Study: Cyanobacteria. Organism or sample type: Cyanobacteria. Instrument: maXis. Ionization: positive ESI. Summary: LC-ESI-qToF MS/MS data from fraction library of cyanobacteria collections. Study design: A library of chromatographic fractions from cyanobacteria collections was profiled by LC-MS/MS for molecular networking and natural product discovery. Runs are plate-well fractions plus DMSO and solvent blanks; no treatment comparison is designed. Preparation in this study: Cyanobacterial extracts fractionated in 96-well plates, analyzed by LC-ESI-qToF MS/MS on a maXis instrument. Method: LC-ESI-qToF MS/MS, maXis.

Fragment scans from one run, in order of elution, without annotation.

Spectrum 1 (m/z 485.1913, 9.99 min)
172.114:100 483.364:23 116.051:15 173.118:12 440.135:8 439.126:7 482.543:6 174.115:5 447.414:5 226.951:5

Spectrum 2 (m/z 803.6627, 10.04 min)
413.266:100 414.270:23 301.140:11 415.271:6 302.140:4

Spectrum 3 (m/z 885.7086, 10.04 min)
495.298:100 494.565:77 413.267:42 495.569:32 496.303:25 414.268:11 226.953:11 496.575:8 497.305:7 882.594:6

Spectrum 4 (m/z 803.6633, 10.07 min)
413.265:100 414.267:28 301.139:10 415.271:4

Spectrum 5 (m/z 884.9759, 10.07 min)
494.562:100 495.568:42 495.297:27 413.264:10 228.956:10 496.568:10 496.304:9 226.953:9 410.301:9 586.792:8

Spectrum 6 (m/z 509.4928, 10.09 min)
507.372:100 263.125:90 465.282:84 374.879:78 306.893:77 349.425:77 433.323:75 107.965:74 226.959:74 381.206:72

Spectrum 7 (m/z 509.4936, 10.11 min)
506.417:100 306.891:78 474.340:70 506.917:68 322.684:67 494.223:67 98.963:66 158.961:65 299.049:63 345.097:63

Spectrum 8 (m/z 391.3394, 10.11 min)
149.021:100 279.154:88 168.040:60 150.076:52 252.871:43 385.711:43 167.027:40 349.262:40 268.208:39 304.261:39

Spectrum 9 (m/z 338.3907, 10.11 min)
303.308:100 321.313:94 322.314:80 135.116:46 282.281:38 197.186:30 153.130:30 149.138:29 212.196:28 240.234:28

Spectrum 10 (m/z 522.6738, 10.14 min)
320.862:100 413.278:85 520.584:82 288.917:66 479.904:55 483.135:55 520.984:54 270.312:52 520.407:52 291.120:49

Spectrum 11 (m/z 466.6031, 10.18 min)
460.299:100 169.143:88 242.283:86 207.266:83 353.810:76 97.101:74 267.231:71 330.012:71 463.306:71 184.813:67

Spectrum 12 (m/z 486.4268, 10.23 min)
172.116:100 226.950:52 318.803:51 483.370:51 374.244:41 374.278:41 184.886:36 213.222:36 268.968:36 412.909:34

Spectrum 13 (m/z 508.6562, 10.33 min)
226.951:100 506.574:91 491.434:89 158.962:80 484.034:69 506.323:61 200.782:57 374.880:56 284.297:55 133.085:53

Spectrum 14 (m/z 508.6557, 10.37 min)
226.950:100 506.564:81 158.962:45 506.340:43 507.043:42 320.165:41 374.899:35 488.818:35 371.826:35 468.322:35

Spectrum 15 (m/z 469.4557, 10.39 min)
466.535:100 467.538:97 467.307:10 242.279:9 400.811:6 466.736:6 386.779:6 130.861:5 314.334:5 269.958:5

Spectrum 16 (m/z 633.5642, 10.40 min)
226.949:100 362.927:89 430.909:87 631.458:45 227.949:35 507.328:29 520.468:25 146.114:22 200.103:20 215.092:20

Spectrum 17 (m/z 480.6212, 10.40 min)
254.281:100 277.186:80 256.294:75 228.265:71 242.286:69 475.764:69 184.881:68 478.829:66 395.814:65 208.954:63

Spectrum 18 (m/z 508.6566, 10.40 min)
469.805:100 158.969:89 327.043:80 306.894:78 441.503:75 466.808:75 305.878:73 464.862:73 471.791:73 165.048:72

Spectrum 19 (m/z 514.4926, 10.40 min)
226.953:100 242.922:68 206.897:66 289.778:66 312.879:61 163.004:60 294.793:60 245.002:56 300.224:56 353.803:56

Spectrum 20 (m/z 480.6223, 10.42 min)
226.951:100 270.314:91 363.348:78 243.285:77 298.764:68 144.925:66 254.284:66 411.782:61 228.265:54 216.902:51

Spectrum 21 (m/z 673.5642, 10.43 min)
226.953:100 278.181:75 336.934:64 312.295:62 536.798:61 200.946:60 522.613:58 670.424:58 177.088:57 670.472:57

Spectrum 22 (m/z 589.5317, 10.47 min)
587.414:100 226.945:98 184.886:91 398.829:82 494.562:77 586.712:68 456.833:64 312.167:61 371.184:61 298.876:57

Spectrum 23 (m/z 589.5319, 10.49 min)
388.853:100 252.874:96 142.059:77 184.886:74 456.835:73 320.855:70 156.076:67 463.299:67 587.445:65 363.175:64

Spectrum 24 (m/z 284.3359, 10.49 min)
229.116:100 195.173:77 205.262:72 261.898:70 245.875:67 220.171:63 91.052:58

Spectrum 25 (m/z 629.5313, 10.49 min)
226.949:100 171.059:61 362.919:46 485.354:41 507.323:31 342.351:28 566.871:28 112.050:27 585.418:27 215.090:26

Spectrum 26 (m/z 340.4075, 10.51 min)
338.339:100 296.233:58 301.065:49 322.241:42 92.101:37 303.141:37 92.859:36 234.906:36 282.279:34 273.919:34

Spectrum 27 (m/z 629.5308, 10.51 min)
226.948:100 430.906:71 503.298:70 626.062:68 626.480:68 362.924:66 498.910:65 337.204:63 599.407:61 321.209:57

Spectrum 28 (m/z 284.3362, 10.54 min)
57.935:100 220.996:87 228.893:84 268.306:84 223.202:80 219.961:77 46.067:75 117.959:75 161.091:74 98.091:72

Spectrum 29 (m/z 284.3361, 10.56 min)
243.882:100 275.186:70 193.872:63 137.132:57 217.088:57 160.135:52 256.996:52 108.869:49 116.991:49 197.091:49

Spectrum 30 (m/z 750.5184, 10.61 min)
709.379:100 226.950:52 711.387:43 710.383:32 430.923:13 686.695:12 712.400:12 502.879:11 713.370:11 277.133:11

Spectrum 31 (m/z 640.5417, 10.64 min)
226.952:100 302.213:71 638.568:70 342.827:64 472.903:64 158.961:61 231.178:60 347.178:58 404.821:58 608.451:56

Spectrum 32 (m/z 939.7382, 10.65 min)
661.404:100 226.950:81 362.927:58 301.181:56 634.877:47 430.925:46 925.657:41 466.530:37 158.958:36 716.814:35

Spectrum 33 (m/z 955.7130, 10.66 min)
226.949:100 728.815:84 891.544:65 353.888:64 362.931:64 888.676:59 686.149:58 443.817:55 408.050:54 624.860:52

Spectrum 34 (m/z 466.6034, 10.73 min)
242.279:100 184.882:91 226.954:86 430.738:60 270.976:59 320.857:59 321.816:56 214.258:52 246.146:52 230.912:51

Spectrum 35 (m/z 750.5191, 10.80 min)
709.383:100 711.381:61 710.386:41 712.386:17 694.345:9 713.375:6 226.947:6

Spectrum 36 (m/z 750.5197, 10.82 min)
709.380:100 711.380:65 710.383:55 712.384:28 713.386:8 693.344:7 226.953:6 750.513:5

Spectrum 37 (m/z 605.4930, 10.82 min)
225.072:100 207.062:77 603.462:66 433.254:41 161.059:32 546.400:28 603.418:28 377.187:26 321.126:24 360.103:22

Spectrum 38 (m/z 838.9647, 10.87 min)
226.951:100 702.865:43 634.876:36 566.888:32 430.919:29 362.928:26 158.960:20 566.948:14 498.904:13 156.948:11

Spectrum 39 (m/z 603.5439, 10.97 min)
430.909:100 158.959:96 226.948:88 545.368:84 201.950:74 469.380:73 600.407:73 387.266:70 462.130:70 538.470:64

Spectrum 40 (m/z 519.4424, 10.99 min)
270.313:100 226.951:38 517.544:38 269.967:37 444.085:37 489.305:36 246.895:34 467.429:34 488.333:34 265.953:33

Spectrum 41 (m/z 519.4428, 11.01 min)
270.312:100 457.770:93 516.353:84 151.153:79 243.938:75 274.759:74 407.234:71 218.920:69 169.097:67 226.950:67

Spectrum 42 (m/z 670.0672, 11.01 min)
226.950:100 430.919:63 200.951:36 158.962:34 362.926:32 498.894:31 294.927:29 168.047:25 311.289:23 227.952:22

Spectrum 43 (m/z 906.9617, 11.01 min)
226.950:100 158.964:21 362.928:20 904.580:19 634.873:18 606.243:17 430.914:15 903.566:15 566.887:14 702.858:14

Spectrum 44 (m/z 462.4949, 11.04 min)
158.963:100 226.953:67 460.433:61 180.005:53 225.041:41 300.093:38 49.974:36 382.466:36 459.362:36 242.281:32

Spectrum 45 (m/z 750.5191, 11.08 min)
709.381:100 711.381:56 710.383:45 712.384:22 693.352:5

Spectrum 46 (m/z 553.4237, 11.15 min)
497.277:100 498.280:64 551.503:26 499.282:9 551.619:8 441.215:8 550.613:6 254.281:5 226.952:5 551.032:4

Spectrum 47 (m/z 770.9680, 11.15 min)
226.950:100 430.911:44 473.073:34 417.014:25 362.930:24 566.886:22 360.943:21 158.961:20 498.903:19 294.935:15

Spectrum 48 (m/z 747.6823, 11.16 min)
709.381:100 710.383:34 711.380:31 693.348:7 712.385:4

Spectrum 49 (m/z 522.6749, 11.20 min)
520.580:100 270.311:78 519.368:70 320.865:67 456.842:54 282.309:52 520.533:52 158.961:48 388.860:45 520.362:43

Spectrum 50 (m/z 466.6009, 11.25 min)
265.102:100 464.259:96 463.286:93 462.233:89 463.239:80 446.116:78 226.953:74 397.302:74 399.988:74 397.179:72

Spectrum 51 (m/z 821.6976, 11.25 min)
226.952:100 205.988:38 362.926:35 430.915:34 745.287:33 219.125:30 651.694:28 259.921:27 707.497:27 713.364:27

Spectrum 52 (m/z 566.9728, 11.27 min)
226.951:100 362.925:49 430.909:46 158.964:45 294.936:12 363.942:11 563.857:10 380.423:10 273.070:10 364.936:10

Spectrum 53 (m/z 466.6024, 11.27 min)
226.944:100 270.308:100 158.965:62 428.957:62 294.937:61 149.197:58 334.165:55 405.355:54 464.519:54 320.259:53

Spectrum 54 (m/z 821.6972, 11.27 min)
498.905:100 226.952:68 442.863:62 158.964:47 447.895:46 519.375:42 732.358:39 819.586:38 422.878:37 637.675:37

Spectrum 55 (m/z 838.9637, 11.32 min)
226.949:100 158.962:31 430.910:26 702.864:25 566.888:23 362.924:16 634.869:12 213.839:10 770.839:10 159.974:10

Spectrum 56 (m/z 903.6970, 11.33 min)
226.950:100 430.908:23 702.864:20 158.964:16 362.921:15 294.933:13 634.886:12 770.859:12 565.253:11 538.254:10

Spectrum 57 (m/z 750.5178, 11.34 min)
709.382:100 711.379:69 710.384:46 712.385:27 693.352:7 226.949:5 713.382:5

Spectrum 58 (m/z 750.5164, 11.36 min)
709.383:100 711.384:52 710.386:41 712.382:19 713.391:12 746.857:6 693.343:5 694.359:4

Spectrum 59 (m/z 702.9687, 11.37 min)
226.950:100 430.917:63 158.963:38 498.905:30 566.891:23 699.002:19 362.926:18 345.162:18 700.502:17 699.491:17

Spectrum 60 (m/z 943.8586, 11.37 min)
226.952:100 831.593:38 566.888:26 941.616:26 940.675:25 362.925:23 833.593:22 294.943:21 430.927:18 701.466:17

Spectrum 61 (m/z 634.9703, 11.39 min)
226.951:100 430.914:84 362.926:63 633.420:40 158.962:38 310.308:19 498.901:17 431.908:16 631.444:16 633.110:16

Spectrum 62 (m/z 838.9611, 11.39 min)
226.951:100 702.862:32 566.894:31 158.961:26 362.924:21 430.910:17 291.191:13 294.936:13 368.186:13 762.850:13

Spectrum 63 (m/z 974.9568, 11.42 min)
226.951:100 838.836:28 158.963:27 430.911:24 362.922:21 294.935:21 702.861:21 634.860:18 566.884:15 770.852:13

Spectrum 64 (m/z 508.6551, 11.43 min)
439.161:100 226.951:77 502.515:76 506.572:75 475.301:72 488.516:69 270.921:65 259.109:64 285.331:64 499.228:64

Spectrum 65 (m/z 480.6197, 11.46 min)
447.067:100 256.298:98 242.917:94 346.983:88 305.055:78 372.174:78 270.316:74 478.296:74 478.346:73 228.275:71

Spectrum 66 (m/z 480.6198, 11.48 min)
256.266:100 371.172:96 413.255:91 257.290:89 329.164:84 256.314:80 442.299:80 343.861:78 228.232:75 127.152:73

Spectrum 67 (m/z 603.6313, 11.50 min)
226.951:100 362.922:36 158.960:25 537.447:23 430.918:21 569.850:21 550.393:20 90.976:18 571.847:18 482.529:18

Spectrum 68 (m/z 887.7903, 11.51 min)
226.951:100 775.536:75 884.610:66 362.925:64 885.614:56 776.530:39 158.962:37 850.643:35 438.500:30 323.865:29

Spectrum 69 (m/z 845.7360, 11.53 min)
279.087:100 226.948:82 673.463:64 785.580:61 297.090:56 235.095:54 430.910:50 843.647:43 843.583:40 603.531:39

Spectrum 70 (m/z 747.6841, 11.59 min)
709.375:100 745.559:41 710.382:29 711.378:25 447.910:13 484.747:11 494.572:9 226.948:9 743.583:9 466.523:8

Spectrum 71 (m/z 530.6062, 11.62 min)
226.950:100 158.960:25 200.956:11 528.553:10 362.936:10 490.374:9 170.989:8 331.278:7 527.849:7 527.548:6

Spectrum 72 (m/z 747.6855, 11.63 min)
709.381:100 710.388:41 711.382:32 745.561:17 226.952:11 725.194:11 647.811:9 430.910:8 584.880:8 379.123:7

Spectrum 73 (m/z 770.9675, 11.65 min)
226.949:100 498.897:49 430.911:40 634.871:34 362.924:31 158.963:27 566.888:24 702.863:20 703.509:13 294.941:10

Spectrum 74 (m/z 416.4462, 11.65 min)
414.294:100 281.975:81 351.139:78 142.060:74 349.173:74 281.908:71 226.968:69 413.428:66 350.956:64 414.258:64

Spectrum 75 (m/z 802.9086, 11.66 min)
226.951:100 498.895:21 362.922:19 363.931:18 158.963:15 430.906:14 422.972:11 635.888:10 634.877:10 431.941:10

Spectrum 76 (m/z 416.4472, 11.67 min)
416.451:100 392.160:85 413.258:82 202.132:75 344.709:74 413.340:74 213.019:69 321.895:69 249.927:67 396.345:67

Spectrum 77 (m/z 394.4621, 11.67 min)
130.159:100 158.961:89 226.950:59 329.238:52 142.121:51 228.123:49 255.794:49 351.224:49 180.173:47 131.157:43

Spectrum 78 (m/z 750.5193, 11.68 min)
709.381:100 711.378:67 710.381:56 712.387:45 226.949:21 748.562:18 494.570:17 747.574:17 695.347:15 750.517:15

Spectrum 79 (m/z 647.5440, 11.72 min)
535.317:100 226.949:87 423.195:57 536.325:50 644.591:50 645.575:48 193.050:46 479.267:44 136.106:40 211.060:38

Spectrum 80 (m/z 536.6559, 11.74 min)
284.301:100 226.950:71 533.550:62 265.964:56 471.825:52 278.243:45 459.922:45 352.108:42 230.926:41 285.294:41

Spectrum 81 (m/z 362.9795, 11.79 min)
226.950:100 158.962:59 361.149:9 361.236:8 214.890:7 175.130:6 207.157:6 299.204:6 76.093:6 263.154:6

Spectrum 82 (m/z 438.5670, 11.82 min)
214.249:100 436.507:65 269.301:57 368.977:57 144.978:50 436.362:50 371.166:49 394.402:48 310.974:42 270.273:38

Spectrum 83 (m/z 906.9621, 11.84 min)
226.948:100 634.876:53 702.861:44 770.857:41 498.904:34 362.929:32 430.911:28 566.887:25 158.963:17 634.967:15

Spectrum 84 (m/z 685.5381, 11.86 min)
226.952:100 682.515:54 431.912:50 411.705:43 331.934:42 362.935:41 310.854:39 623.143:37 627.523:37 677.699:36

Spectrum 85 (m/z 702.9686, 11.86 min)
226.950:100 430.913:77 158.963:45 362.925:41 498.902:41 551.326:23 634.878:20 495.255:17 566.885:16 431.909:15

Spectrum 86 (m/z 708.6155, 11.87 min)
663.455:100 495.263:89 551.330:73 552.331:40 664.455:33 607.381:30 440.204:28 496.279:26 226.948:19 439.207:19

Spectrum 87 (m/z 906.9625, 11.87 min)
226.950:100 362.925:45 430.916:32 702.871:23 158.960:21 634.877:20 227.951:20 770.856:19 294.939:18 498.898:14

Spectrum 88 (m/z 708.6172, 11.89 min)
495.266:100 663.454:89 551.331:76 664.456:40 496.270:35 439.206:22 552.333:21 607.388:19 665.460:11 440.208:10

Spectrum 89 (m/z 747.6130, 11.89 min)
709.383:100 744.540:66 710.382:50 269.101:50 745.552:38 251.091:35 575.349:34 205.082:29 226.948:27 233.083:26

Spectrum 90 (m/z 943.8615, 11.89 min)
831.607:100 277.173:93 226.949:83 940.690:80 362.921:69 430.916:60 832.600:51 227.954:47 685.453:40 356.061:34

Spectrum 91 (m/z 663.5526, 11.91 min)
439.206:100 226.951:95 607.394:90 362.925:79 495.268:79 608.401:59 430.915:51 383.141:34 551.325:34 496.268:30

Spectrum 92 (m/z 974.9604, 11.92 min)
226.952:100 362.931:34 838.839:23 430.915:22 566.897:21 702.867:20 770.854:15 158.964:15 242.932:14 294.941:12

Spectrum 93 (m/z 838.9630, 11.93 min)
226.951:100 566.890:38 702.872:33 430.907:31 362.927:21 634.873:20 158.961:19 177.137:16 294.939:12 173.079:11

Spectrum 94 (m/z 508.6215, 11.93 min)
256.265:100 216.924:67 506.566:63 257.264:57 307.810:54 422.944:50 487.820:50 494.495:49 480.505:48 254.079:47

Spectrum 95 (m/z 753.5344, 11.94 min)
685.438:100 686.441:42 709.384:42 711.385:24 710.386:22 226.952:20 687.446:18 749.511:10 688.446:9 430.925:8

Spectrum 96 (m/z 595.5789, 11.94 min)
226.951:100 362.928:71 430.909:39 321.868:30 593.469:28 390.858:27 311.294:26 464.529:25 593.517:25 554.460:24

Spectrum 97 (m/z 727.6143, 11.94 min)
685.439:100 686.441:51 687.444:12

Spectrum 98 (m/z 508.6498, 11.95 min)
227.003:100 256.322:78 506.691:58 163.191:52 371.258:50 127.064:46 505.930:45 158.997:41 272.867:38 295.008:38

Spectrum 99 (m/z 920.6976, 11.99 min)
227.060:100 832.946:50 503.487:41 876.980:39 901.977:37 815.947:35 685.751:33 918.073:32 591.551:30 363.095:30

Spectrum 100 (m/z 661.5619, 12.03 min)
549.598:100 227.060:94 179.154:76 197.177:71 550.610:54 489.550:53 377.375:47 225.180:46 495.497:46 601.730:43
